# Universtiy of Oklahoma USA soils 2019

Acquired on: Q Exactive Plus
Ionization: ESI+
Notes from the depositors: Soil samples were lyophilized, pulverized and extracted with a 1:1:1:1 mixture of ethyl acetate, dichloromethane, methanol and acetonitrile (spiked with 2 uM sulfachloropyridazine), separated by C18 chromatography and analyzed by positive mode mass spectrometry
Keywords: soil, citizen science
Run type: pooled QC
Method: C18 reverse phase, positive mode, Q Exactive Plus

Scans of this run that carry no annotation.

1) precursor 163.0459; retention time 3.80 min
Major (> 30 %): [116.966 / 139.982 / 140.030 / 163.046]
Moderate (5–30 %): [80.946 / 84.960 / 98.956 / 122.020 / 138.034]
Minor (≤ 5 %): [105.034]

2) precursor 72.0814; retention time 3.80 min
Major (> 30 %): [55.055 / 72.081]
Moderate (5–30 %): [57.058]
Minor (≤ 5 %): [55.019]

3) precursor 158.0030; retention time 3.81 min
Major (> 30 %): [97.008 / 106.992 / 125.003]
Moderate (5–30 %): [56.966 / 78.997 / 120.024 / 130.008 / 148.018]
Minor (≤ 5 %): [158.003]

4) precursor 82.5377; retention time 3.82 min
Major (> 30 %): [55.055 / 56.966 / 71.030]
Moderate (5–30 %): [58.961 / 80.035]

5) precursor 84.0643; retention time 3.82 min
Major (> 30 %): [56.050]
Moderate (5–30 %): [57.071]

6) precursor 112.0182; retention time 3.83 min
Major (> 30 %): [56.965 / 68.008 / 77.013 / 86.018 / 89.002 / 98.008]
Moderate (5–30 %): [61.040 / 100.029]

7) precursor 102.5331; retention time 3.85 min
Major (> 30 %): [56.965 / 79.018]
Moderate (5–30 %): [70.013 / 88.024]

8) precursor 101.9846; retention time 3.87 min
Major (> 30 %): [56.965 / 79.018]
Moderate (5–30 %): [70.013 / 88.024]

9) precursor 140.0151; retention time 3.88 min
Major (> 30 %): [74.097]
Moderate (5–30 %): [56.965 / 80.946 / 114.089 / 116.965 / 116.972]

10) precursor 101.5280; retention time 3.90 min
Major (> 30 %): [56.965 / 79.018]
Moderate (5–30 %): [70.013 / 88.023]

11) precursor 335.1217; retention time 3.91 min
Major (> 30 %): [335.121]
Moderate (5–30 %): [148.036 / 305.110]
Minor (≤ 5 %): [56.965 / 58.961 / 100.934 / 126.915 / 180.063 / 286.905 / 311.916]

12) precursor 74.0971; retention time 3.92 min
Major (> 30 %): [56.050 / 74.097]
Moderate (5–30 %): [57.034]
Minor (≤ 5 %): [57.071 / 72.215]

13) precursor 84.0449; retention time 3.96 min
Major (> 30 %): [84.045]
Moderate (5–30 %): [56.050]

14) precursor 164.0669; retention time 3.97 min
Major (> 30 %): [100.025 / 141.025]
Moderate (5–30 %): [82.014 / 118.035 / 123.040 / 140.030 / 140.982 / 141.051]
Minor (≤ 5 %): [120.102 / 139.982]

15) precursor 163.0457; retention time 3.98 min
Major (> 30 %): [139.982 / 140.030 / 163.046]
Moderate (5–30 %): [80.945 / 84.960 / 116.966 / 122.019 / 138.034]
Minor (≤ 5 %): [98.956 / 105.034]

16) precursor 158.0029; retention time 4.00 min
Major (> 30 %): [97.008 / 106.992 / 125.003]
Moderate (5–30 %): [78.998 / 120.024 / 130.008 / 148.018]
Minor (≤ 5 %): [56.965 / 158.003]

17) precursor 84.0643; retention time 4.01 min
Major (> 30 %): [56.050]
Minor (≤ 5 %): [67.055]

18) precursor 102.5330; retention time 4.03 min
Major (> 30 %): [56.965 / 79.018]
Moderate (5–30 %): [70.013 / 88.024]

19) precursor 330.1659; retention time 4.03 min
Major (> 30 %): [235.071 / 281.113]
Moderate (5–30 %): [128.034 / 207.040 / 330.164]
Minor (≤ 5 %): [99.008 / 134.023 / 145.050 / 235.095]

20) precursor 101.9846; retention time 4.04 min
Major (> 30 %): [56.965 / 79.018]
Moderate (5–30 %): [70.013 / 88.024]

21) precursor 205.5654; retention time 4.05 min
Major (> 30 %): [178.120]
Moderate (5–30 %): [55.070 / 56.965 / 74.885 / 84.960 / 112.862 / 141.977 / 182.955 / 200.966]

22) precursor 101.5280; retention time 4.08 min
Major (> 30 %): [56.965 / 79.018]
Moderate (5–30 %): [70.013 / 88.024]

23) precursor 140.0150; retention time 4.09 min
Major (> 30 %): [74.097]
Moderate (5–30 %): [56.965 / 114.089 / 116.965]
Minor (≤ 5 %): [116.973]

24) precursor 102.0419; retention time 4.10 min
Major (> 30 %): [56.965 / 79.018]
Moderate (5–30 %): [70.013 / 88.024]

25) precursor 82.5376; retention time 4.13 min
Major (> 30 %): [55.055 / 56.965 / 71.030]
Moderate (5–30 %): [56.321]

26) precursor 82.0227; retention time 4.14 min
Major (> 30 %): [56.965]
Moderate (5–30 %): [67.510 / 76.516]

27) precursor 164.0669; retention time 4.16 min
Major (> 30 %): [100.025 / 141.025]
Moderate (5–30 %): [82.014 / 118.035 / 123.040 / 140.030 / 140.982]
Minor (≤ 5 %): [56.966 / 117.967 / 139.982]

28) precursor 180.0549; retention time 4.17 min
Major (> 30 %): [56.966 / 97.992]
Moderate (5–30 %): [54.035 / 116.002 / 174.985]
Minor (≤ 5 %): [139.018 / 156.975]

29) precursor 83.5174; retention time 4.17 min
Major (> 30 %): [55.055 / 56.050]
Moderate (5–30 %): [73.035 / 73.085]

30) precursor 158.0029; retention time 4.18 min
Major (> 30 %): [97.008 / 106.992 / 125.003]
Moderate (5–30 %): [56.965 / 78.998 / 120.024 / 130.008 / 148.018]
Minor (≤ 5 %): [112.112]

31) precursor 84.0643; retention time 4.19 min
Major (> 30 %): [56.050]

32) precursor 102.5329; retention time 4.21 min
Major (> 30 %): [56.966 / 79.018]
Moderate (5–30 %): [70.013 / 88.024]

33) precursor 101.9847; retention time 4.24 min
Major (> 30 %): [56.965 / 79.018]
Moderate (5–30 %): [70.013 / 88.024]

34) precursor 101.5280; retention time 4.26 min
Major (> 30 %): [56.965 / 79.018]
Moderate (5–30 %): [70.013 / 88.024]

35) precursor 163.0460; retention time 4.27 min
Major (> 30 %): [139.982 / 140.030 / 163.046]
Moderate (5–30 %): [80.946 / 84.960 / 105.034 / 116.966 / 122.019 / 138.034]
Minor (≤ 5 %): [117.070]

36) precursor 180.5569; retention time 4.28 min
Major (> 30 %): [56.965]
Moderate (5–30 %): [54.035 / 97.992 / 116.002]
Minor (≤ 5 %): [103.007 / 111.968 / 159.991 / 170.013]

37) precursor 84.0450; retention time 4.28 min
Major (> 30 %): [84.045]
Moderate (5–30 %): [56.050]

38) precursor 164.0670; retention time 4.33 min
Major (> 30 %): [100.025]
Moderate (5–30 %): [82.014 / 118.035 / 123.040 / 140.030 / 141.025]
Minor (≤ 5 %): [117.966 / 140.981]

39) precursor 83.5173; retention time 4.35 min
Major (> 30 %): [56.050 / 70.826]
Moderate (5–30 %): [56.390 / 59.492 / 70.830 / 79.620 / 79.807]

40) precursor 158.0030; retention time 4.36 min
Major (> 30 %): [97.008 / 106.992 / 125.003]
Moderate (5–30 %): [56.965 / 78.998 / 120.024 / 130.008 / 148.018]
Minor (≤ 5 %): [112.112 / 158.003]

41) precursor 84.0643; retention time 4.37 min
Major (> 30 %): [56.050]
Minor (≤ 5 %): [57.071]

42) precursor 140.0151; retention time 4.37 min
Major (> 30 %): [56.965 / 74.097]
Moderate (5–30 %): [114.089 / 116.966 / 116.972]

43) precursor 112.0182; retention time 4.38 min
Major (> 30 %): [56.965 / 68.008 / 77.013 / 86.018 / 89.002 / 98.008]
Moderate (5–30 %): [61.040 / 84.081]

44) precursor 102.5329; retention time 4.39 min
Major (> 30 %): [56.965 / 79.018]
Moderate (5–30 %): [70.013 / 88.024]

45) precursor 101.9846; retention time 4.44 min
Major (> 30 %): [56.965 / 79.018]
Moderate (5–30 %): [70.013 / 88.024]

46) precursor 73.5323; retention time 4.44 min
Major (> 30 %): [56.050 / 57.034]
Moderate (5–30 %): [50.954 / 65.186 / 65.608 / 70.684 / 71.300 / 71.303]

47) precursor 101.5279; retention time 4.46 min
Major (> 30 %): [56.965 / 79.018]
Moderate (5–30 %): [70.013 / 88.024]

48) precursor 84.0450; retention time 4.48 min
Major (> 30 %): [84.045]
Moderate (5–30 %): [56.050]

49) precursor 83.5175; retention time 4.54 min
Major (> 30 %): [56.050 / 71.666]
Moderate (5–30 %): [52.508 / 60.206 / 73.903 / 79.832]

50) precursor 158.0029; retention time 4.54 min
Major (> 30 %): [97.008 / 106.992 / 125.003]
Moderate (5–30 %): [56.965 / 78.998 / 120.024 / 130.008 / 148.018]
Minor (≤ 5 %): [112.112 / 158.003]

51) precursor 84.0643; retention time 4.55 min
Major (> 30 %): [56.050]

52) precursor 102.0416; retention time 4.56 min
Major (> 30 %): [56.965 / 79.018]
Moderate (5–30 %): [70.013 / 88.024]

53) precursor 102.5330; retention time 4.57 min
Major (> 30 %): [56.965 / 79.018]
Moderate (5–30 %): [70.013 / 88.024]

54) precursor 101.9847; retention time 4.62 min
Major (> 30 %): [56.965 / 79.018]
Moderate (5–30 %): [70.013 / 88.024]

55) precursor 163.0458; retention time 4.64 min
Major (> 30 %): [140.030 / 163.046]
Moderate (5–30 %): [80.946 / 105.034 / 116.966 / 122.019 / 138.034 / 139.982]
Minor (≤ 5 %): [56.965 / 84.960]

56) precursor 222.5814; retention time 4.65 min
Major (> 30 %): [56.965 / 176.980 / 199.996]
Moderate (5–30 %): [54.035 / 103.007 / 163.018 / 184.028 / 188.023 / 194.991 / 202.039]

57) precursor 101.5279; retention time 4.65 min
Major (> 30 %): [56.965 / 79.018]
Moderate (5–30 %): [70.013 / 88.023]

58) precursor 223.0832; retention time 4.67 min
Major (> 30 %): [56.965 / 176.980 / 199.996]
Moderate (5–30 %): [54.035 / 103.007 / 121.017 / 184.028 / 188.023 / 194.991 / 202.039]

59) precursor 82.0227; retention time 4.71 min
Major (> 30 %): [56.965]
Minor (≤ 5 %): [79.019]

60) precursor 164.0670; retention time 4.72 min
Major (> 30 %): [100.025 / 141.025]
Moderate (5–30 %): [56.965 / 82.014 / 118.035 / 123.040]
Minor (≤ 5 %): [140.029]
